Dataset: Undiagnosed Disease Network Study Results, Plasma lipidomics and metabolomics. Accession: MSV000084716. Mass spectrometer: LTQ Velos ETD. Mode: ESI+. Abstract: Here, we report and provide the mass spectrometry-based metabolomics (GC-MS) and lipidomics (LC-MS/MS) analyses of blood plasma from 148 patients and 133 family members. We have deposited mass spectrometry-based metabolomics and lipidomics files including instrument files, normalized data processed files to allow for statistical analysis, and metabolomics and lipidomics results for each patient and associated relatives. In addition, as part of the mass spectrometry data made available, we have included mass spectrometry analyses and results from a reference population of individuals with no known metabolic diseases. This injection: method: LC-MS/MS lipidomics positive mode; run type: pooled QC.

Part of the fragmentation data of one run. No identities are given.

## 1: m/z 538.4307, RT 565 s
very strong, over 50%: [521.422]
strong, 15 to 50%: [283.312]
medium, 4 to 15%: [520.805]

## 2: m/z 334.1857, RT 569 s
very strong, over 50%: [317.246, 316.178]
strong, 15 to 50%: [101.130, 97.076, 171.150, 169.143, 157.117, 274.099, 113.081, 115.045, 109.133]
medium, 4 to 15%: [215.154, 204.207, 299.266, 167.182, 203.008, 95.133, 139.130, 131.032, 123.063, 125.092, 246.251, 155.170, 243.105, 181.108, 306.292, 271.194, 153.180, 187.228, 151.148, 164.084, 276.246, 220.221]
weak, up to 4%: [257.211, 137.008, 262.320]

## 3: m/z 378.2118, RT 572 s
very strong, over 50%: [360.324, 361.281]
strong, 15 to 50%: [99.073, 157.073, 248.199, 115.068, 97.080, 113.123, 123.138, 101.097, 111.062, 318.207, 343.262]
medium, 4 to 15%: [125.121, 95.107, 171.055, 139.120, 359.293, 137.118, 155.192, 159.135, 196.183, 342.289, 315.280, 287.179, 231.260, 151.199, 181.165, 153.068, 195.225, 304.342, 333.327, 263.225, 320.169, 163.187, 334.389]

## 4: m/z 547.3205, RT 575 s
very strong, over 50%: [309.258, 529.426]
strong, 15 to 50%: [530.343, 487.265, 528.677, 417.228, 488.333]
medium, 4 to 15%: [489.309, 459.415, 512.333, 503.278, 511.470, 485.438, 501.417, 303.232, 343.218, 433.235, 361.358, 327.226, 415.289, 447.404, 374.229, 419.253, 305.250, 321.266]
weak, up to 4%: [269.158, 387.217, 449.186, 538.937, 375.262, 291.225, 353.203, 473.356, 471.292, 403.369, 357.239]

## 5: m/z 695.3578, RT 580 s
very strong, over 50%: [677.621, 637.321, 635.459]
strong, 15 to 50%: [565.399, 607.258, 507.433, 659.341, 579.411, 307.182, 397.249, 465.351, 676.783, 649.610, 349.269, 395.131, 393.303, 451.237, 621.398, 660.535, 678.544, 435.333]
medium, 4 to 15%: [619.603, 595.385, 605.559, 479.428, 651.477, 463.485, 563.554, 581.309, 365.233, 377.275, 449.103, 381.180, 407.325, 665.435, 564.379]

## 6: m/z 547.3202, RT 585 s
very strong, over 50%: [309.267, 529.407]
strong, 15 to 50%: [530.315, 528.585, 487.239, 417.175]
medium, 4 to 15%: [459.335, 511.214, 503.286, 489.269, 512.295, 538.555, 485.434, 501.441, 433.278, 405.307, 265.036, 488.426, 389.212, 447.256, 473.334, 443.221, 357.112]
weak, up to 4%: [343.248, 359.238, 341.265, 133.005, 375.202, 415.304, 245.165, 441.316, 419.232, 391.274, 183.234, 515.326, 249.228]

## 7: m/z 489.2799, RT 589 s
very strong, over 50%: [471.376]
strong, 15 to 50%: [472.247, 480.779, 470.543, 429.134]
medium, 4 to 15%: [401.216, 445.346, 453.372, 431.317, 415.242, 433.356, 389.307, 359.328, 443.404, 454.401, 413.375, 123.073, 317.249, 447.300, 375.387, 283.122, 335.322, 247.192, 356.927, 255.137]
weak, up to 4%: [211.178, 137.076, 285.260, 343.263, 430.316, 427.347, 279.134, 269.280, 444.432, 405.232, 235.242]

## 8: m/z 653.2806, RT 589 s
very strong, over 50%: [597.219, 653.281]
strong, 15 to 50%: [541.157]
medium, 4 to 15%: [329.097, 409.063, 369.182]
weak, up to 4%: [385.160]

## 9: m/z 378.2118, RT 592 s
very strong, over 50%: [360.117, 361.155, 99.038, 157.010]
strong, 15 to 50%: [113.087, 248.143, 97.136, 123.093, 111.050, 318.170, 115.096, 101.032, 155.107, 141.100, 95.079, 343.238]
medium, 4 to 15%: [320.121, 332.258, 137.175, 195.057, 289.325, 159.062, 197.109, 231.201, 142.125, 139.026, 315.216, 125.145, 153.113, 127.141, 131.114, 290.196, 165.037, 109.118, 220.071, 316.374]

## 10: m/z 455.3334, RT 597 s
very strong, over 50%: [395.217]
strong, 15 to 50%: [437.311]
medium, 4 to 15%: [325.180, 321.180, 367.198, 438.297]
weak, up to 4%: [381.201, 419.307, 397.180, 323.206, 267.126, 209.054]

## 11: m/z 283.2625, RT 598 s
very strong, over 50%: [265.182]
strong, 15 to 50%: [266.286, 237.214]
medium, 4 to 15%: [177.179, 123.065, 247.242, 248.272, 133.104, 209.087, 223.159, 195.123, 225.200, 169.053, 89.116, 139.185, 221.226, 211.230, 205.118, 165.152, 153.140, 240.296, 137.097]
weak, up to 4%: [167.214, 219.237, 125.161, 181.175, 241.218, 97.135, 183.148]

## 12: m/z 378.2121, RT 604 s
very strong, over 50%: [360.299, 361.248, 115.111]
strong, 15 to 50%: [157.076, 97.078, 113.066, 248.200, 101.136, 111.103, 123.088, 343.310, 141.135, 318.221]
medium, 4 to 15%: [137.093, 171.031, 109.124, 139.115, 142.141, 369.984, 159.159, 319.309, 320.206, 334.292, 333.260, 133.155, 125.070, 191.141, 276.243, 311.246, 280.034, 222.230, 252.280, 163.110, 273.172, 278.128, 85.113]

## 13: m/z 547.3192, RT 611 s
very strong, over 50%: [529.481]
strong, 15 to 50%: [528.581, 530.436, 487.304, 417.314, 459.287]
medium, 4 to 15%: [512.336, 501.324, 511.521, 489.366, 503.335, 538.953, 447.449, 433.310, 470.278, 309.279, 488.514, 357.313, 516.918, 485.417, 538.156, 473.409]
weak, up to 4%: [374.228, 471.371, 269.263, 445.396, 377.310, 262.196, 427.518, 443.323, 419.309, 454.926, 449.420, 475.422, 403.051, 265.177]

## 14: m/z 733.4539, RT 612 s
very strong, over 50%: [715.402, 716.437, 635.420, 673.460, 603.454, 605.969]
strong, 15 to 50%: [675.417, 545.348, 547.352, 591.148, 619.387, 687.507, 698.485, 503.319, 645.400, 489.280, 633.413, 415.335, 615.291, 677.302, 697.278, 575.464]
medium, 4 to 15%: [659.362, 219.132, 688.541, 660.389, 533.490, 601.395, 417.314, 559.356, 461.077, 373.229, 403.205, 491.399, 387.249, 429.366]

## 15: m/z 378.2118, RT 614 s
very strong, over 50%: [360.370, 361.212, 99.052]
strong, 15 to 50%: [157.063, 97.128, 248.185, 141.026, 113.053, 111.069, 101.086, 123.065, 318.203, 343.191, 109.106]
medium, 4 to 15%: [179.163, 342.277, 95.124, 320.157, 155.196, 290.311, 169.178, 359.253, 165.157, 151.155, 231.134, 159.114, 227.189, 195.120, 142.085, 139.079, 125.055, 289.104, 191.165, 348.236, 332.358, 147.848]

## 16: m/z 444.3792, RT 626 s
very strong, over 50%: [427.249]
strong, 15 to 50%: [426.272, 409.160]
medium, 4 to 15%: [325.389, 367.265, 399.347, 385.246, 384.176, 381.183, 314.219]
weak, up to 4%: [341.234, 123.077, 255.235]

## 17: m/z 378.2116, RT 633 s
very strong, over 50%: [360.218, 361.180]
strong, 15 to 50%: [99.077, 141.082, 248.111, 97.090, 157.019, 165.149, 343.235, 111.100, 113.036, 101.112, 318.257, 359.310, 123.138, 155.102]
medium, 4 to 15%: [342.392, 125.133, 131.151, 320.208, 109.120, 142.165, 191.139, 95.128, 137.127, 171.197, 138.104, 301.200, 127.021, 213.092, 315.271, 332.321, 223.195, 159.207, 203.178, 195.243]

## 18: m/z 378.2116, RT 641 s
very strong, over 50%: [360.410, 361.215, 99.088, 113.013, 97.091, 115.062]
strong, 15 to 50%: [359.712, 141.130, 157.049, 248.250, 318.151, 123.131, 111.109, 319.365, 95.116, 301.209]
medium, 4 to 15%: [343.316, 190.875, 311.270, 231.217, 171.129, 290.255, 138.154, 342.335, 280.130, 321.222, 159.022, 321.996, 153.124, 277.327, 195.251, 271.132, 320.216, 139.095, 185.192, 227.134]

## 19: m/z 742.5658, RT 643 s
very strong, over 50%: [725.611]
strong, 15 to 50%: [311.307]
medium, 4 to 15%: [724.737, 742.572, 707.581]

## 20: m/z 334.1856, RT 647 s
very strong, over 50%: [317.224, 316.247]
strong, 15 to 50%: [169.132, 97.011, 115.051, 101.076, 113.056, 171.051, 274.207, 299.197, 149.083, 215.186, 109.139]
medium, 4 to 15%: [157.149, 187.141, 298.274, 111.095, 271.187, 292.309, 131.072, 141.007, 290.338, 257.247, 289.285, 246.179, 179.225, 267.161, 170.162, 229.228, 306.357, 139.108, 204.224, 315.163, 138.157]
weak, up to 4%: [195.245, 217.186]

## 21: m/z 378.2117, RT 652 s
very strong, over 50%: [360.272, 361.152, 99.050]
strong, 15 to 50%: [115.124, 248.127, 157.102, 113.032, 97.051, 101.007, 111.077, 123.123, 343.158, 359.321, 141.149, 318.196, 142.063, 342.166, 125.157]
medium, 4 to 15%: [231.173, 301.226, 350.381, 131.052, 336.229, 109.051, 137.120, 195.102, 289.202, 193.148, 320.186, 315.178, 155.099, 151.150, 332.232, 325.284, 85.098, 290.124]

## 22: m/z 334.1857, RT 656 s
very strong, over 50%: [317.126, 316.204]
strong, 15 to 50%: [101.062, 97.054, 299.219, 169.091, 171.094, 109.073, 113.069, 115.125, 274.144, 99.087, 111.101, 157.153]
medium, 4 to 15%: [222.073, 149.058, 167.199, 131.109, 183.032, 141.101, 252.247, 123.146, 204.094, 153.069, 139.102, 257.171, 271.139, 206.137, 298.151, 187.145, 273.060, 125.030, 315.259, 147.076, 203.219, 127.120]

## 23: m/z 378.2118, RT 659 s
very strong, over 50%: [360.274, 361.190, 99.060]
strong, 15 to 50%: [113.087, 157.150, 115.057, 97.095, 318.232, 343.240, 123.153, 248.206, 359.371, 141.059, 111.025, 125.154, 101.116]
medium, 4 to 15%: [290.261, 231.175, 139.129, 350.093, 195.236, 131.062, 137.144, 143.130, 289.259, 369.372, 155.123, 171.192, 109.147, 333.263, 334.098, 142.154, 311.315, 342.378, 132.079, 321.299]

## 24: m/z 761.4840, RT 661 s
very strong, over 50%: [219.122]
strong, 15 to 50%: [744.459]
medium, 4 to 15%: [688.340, 743.575, 632.402, 631.342, 203.103]
weak, up to 4%: [576.259, 687.385, 701.375]

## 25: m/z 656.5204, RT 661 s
very strong, over 50%: [312.298, 311.294, 313.301]
medium, 4 to 15%: [133.086]
weak, up to 4%: [177.112]

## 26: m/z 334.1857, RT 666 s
very strong, over 50%: [317.219, 316.241]
strong, 15 to 50%: [101.080, 97.045, 169.131, 109.112, 171.131, 123.148, 157.094, 299.238, 167.160, 99.125, 115.064, 149.093]
medium, 4 to 15%: [111.102, 215.151, 288.198, 298.267, 125.108, 274.283, 204.125, 187.140, 325.731, 203.219, 183.158, 283.309, 257.175, 155.186, 141.107, 127.119, 260.294, 267.155, 131.122, 181.215, 270.201, 292.250]

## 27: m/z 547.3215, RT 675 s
very strong, over 50%: [529.467]
strong, 15 to 50%: [530.377, 528.518, 487.410, 489.322]
medium, 4 to 15%: [417.270, 459.396, 503.408, 511.206, 512.290, 485.368, 473.338, 295.254, 415.273, 501.367, 303.299, 275.220, 486.361]
weak, up to 4%: [387.359, 403.346, 341.179, 471.352, 447.525, 377.232, 433.318, 357.223, 443.200, 431.443, 470.307, 515.349, 488.464, 281.264, 327.290, 285.282]

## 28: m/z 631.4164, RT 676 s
very strong, over 50%: [613.547]
strong, 15 to 50%: [614.488, 501.419, 571.531, 612.660, 573.427, 587.295, 543.417, 311.160]
medium, 4 to 15%: [557.420, 570.613, 596.427, 441.321, 499.473, 555.452, 595.700, 325.280, 313.186, 387.424, 443.242, 255.236, 599.484, 572.539, 253.245, 267.131, 425.345, 295.212, 195.130, 569.656, 503.131, 537.469, 369.225, 312.249, 585.456, 343.309, 401.202]

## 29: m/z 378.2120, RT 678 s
very strong, over 50%: [378.214, 360.286]
strong, 15 to 50%: [361.155, 99.030, 157.058, 115.099, 97.018, 141.096, 248.106, 318.261, 123.065, 101.122]
medium, 4 to 15%: [113.073, 278.217, 142.104, 320.246, 343.231, 289.226, 336.351, 139.162, 159.176, 171.209, 155.142, 183.173, 127.097, 151.153, 246.109, 359.340, 125.090, 319.360, 311.313]
weak, up to 4%: [117.046, 230.960, 296.086, 221.165, 290.309]

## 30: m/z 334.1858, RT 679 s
very strong, over 50%: [317.153, 316.153]
strong, 15 to 50%: [101.062, 97.129, 215.212, 149.089, 171.112, 113.136, 99.090, 299.199, 169.120, 109.120, 156.995]
medium, 4 to 15%: [115.107, 155.107, 274.290, 123.046, 271.114, 111.085, 167.112, 204.162, 141.135, 139.166, 257.284, 306.188, 232.148, 298.147, 229.074, 258.942, 125.128, 289.272, 267.100, 206.147, 163.159, 187.157, 290.194]

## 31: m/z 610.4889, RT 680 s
very strong, over 50%: [593.522]
strong, 15 to 50%: [311.350]
medium, 4 to 15%: [592.689, 355.083]

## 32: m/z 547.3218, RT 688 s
very strong, over 50%: [529.506]
strong, 15 to 50%: [530.423, 528.701, 487.265, 417.202, 489.308]
medium, 4 to 15%: [459.360, 512.408, 511.202, 503.360, 267.166, 502.389, 447.366, 501.307, 295.203, 488.264, 538.712, 343.210, 433.327, 491.240]
weak, up to 4%: [471.399, 473.428, 485.355, 515.427, 263.171, 373.330, 431.285, 387.139, 391.322, 449.131, 361.288, 331.345, 375.304, 403.231, 415.332, 291.315]

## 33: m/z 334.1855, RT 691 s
very strong, over 50%: [317.177, 316.170]
strong, 15 to 50%: [101.051, 167.075, 171.153, 299.214, 215.148, 156.954, 169.090, 113.030, 99.109]
medium, 4 to 15%: [257.251, 109.126, 149.084, 111.129, 274.182, 123.088, 204.242, 141.088, 155.123, 131.159, 298.137, 153.152, 306.119, 125.089, 139.158, 187.141, 193.236, 247.298, 260.252, 292.230, 271.205, 276.205, 202.252, 199.184, 243.194]

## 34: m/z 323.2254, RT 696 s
very strong, over 50%: [305.242]
strong, 15 to 50%: [263.177, 277.189, 265.090, 209.087, 235.160]
medium, 4 to 15%: [287.226, 123.090, 179.125, 223.218, 281.219, 137.098, 261.237, 279.261, 193.207, 207.135, 195.161, 165.107, 177.152, 259.189, 205.119, 304.196, 251.150, 169.091]
weak, up to 4%: [221.176, 151.157]

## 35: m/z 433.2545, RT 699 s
very strong, over 50%: [416.251, 415.310]
strong, 15 to 50%: [373.282]
medium, 4 to 15%: [387.424, 397.296, 414.455, 345.326, 375.288, 398.246, 391.293, 320.981, 323.050, 313.334, 307.377, 319.240, 389.305, 123.114, 209.068, 305.233, 371.344, 275.228, 333.358, 225.136, 331.236, 311.379, 205.206, 293.137, 289.355, 388.243, 303.178]
weak, up to 4%: [261.226, 245.162, 318.378, 279.221, 291.198, 211.035]

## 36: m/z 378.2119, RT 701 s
very strong, over 50%: [360.292, 361.219, 99.054]
strong, 15 to 50%: [97.057, 141.151, 157.036, 115.143, 248.298, 113.127, 123.146, 101.116, 318.198, 139.170, 343.252, 137.156]
medium, 4 to 15%: [320.192, 155.102, 95.086, 336.310, 171.129, 159.193, 142.058, 294.353, 195.177, 317.254, 220.162, 290.143, 295.343, 306.206, 315.233, 222.121, 333.306, 125.057, 289.164, 83.108, 231.197]

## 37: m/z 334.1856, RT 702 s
very strong, over 50%: [317.152, 316.170]
strong, 15 to 50%: [101.138, 169.132, 299.102, 171.128, 115.136, 157.109, 109.091, 113.057, 149.067]
medium, 4 to 15%: [274.220, 131.054, 99.103, 123.059, 111.114, 206.057, 167.167, 298.110, 165.205, 139.167, 306.316, 127.088, 204.149, 257.132, 141.119, 137.997, 271.156, 292.168, 203.075, 137.080, 260.314, 163.164, 124.057, 241.170, 288.237]

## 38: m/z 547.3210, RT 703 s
very strong, over 50%: [529.501]
strong, 15 to 50%: [528.539, 530.381, 487.324, 489.393]
medium, 4 to 15%: [417.285, 459.419, 512.431, 503.300, 501.506, 511.499, 485.571, 415.399, 405.294, 447.335, 538.352, 539.070]
weak, up to 4%: [473.392, 413.254, 416.495, 403.288, 309.262, 305.156, 433.398, 443.306, 267.269, 169.112, 491.287, 361.340, 471.449, 480.390, 343.286, 449.249]

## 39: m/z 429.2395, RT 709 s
very strong, over 50%: [411.248, 341.180]
strong, 15 to 50%: [311.337, 369.214, 412.189, 318.918, 410.353, 309.294, 299.065]
medium, 4 to 15%: [371.264, 297.212, 238.860, 393.229, 325.251, 165.178, 383.281, 123.055, 313.262, 316.339, 283.210, 355.214, 196.975, 312.378, 385.126, 310.327, 394.236, 237.151, 183.130, 253.059, 225.135, 386.941, 211.050, 137.077, 255.155, 285.210, 359.186]

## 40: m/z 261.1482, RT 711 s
very strong, over 50%: [243.192]
strong, 15 to 50%: [219.151, 203.249, 201.233]
medium, 4 to 15%: [244.152, 233.223, 177.220, 217.173, 149.071, 225.257, 151.131, 215.251, 163.155, 199.230, 165.059, 187.208, 191.192, 205.195, 137.115, 226.234, 121.132, 133.163]
weak, up to 4%: [143.175, 147.143, 185.221]
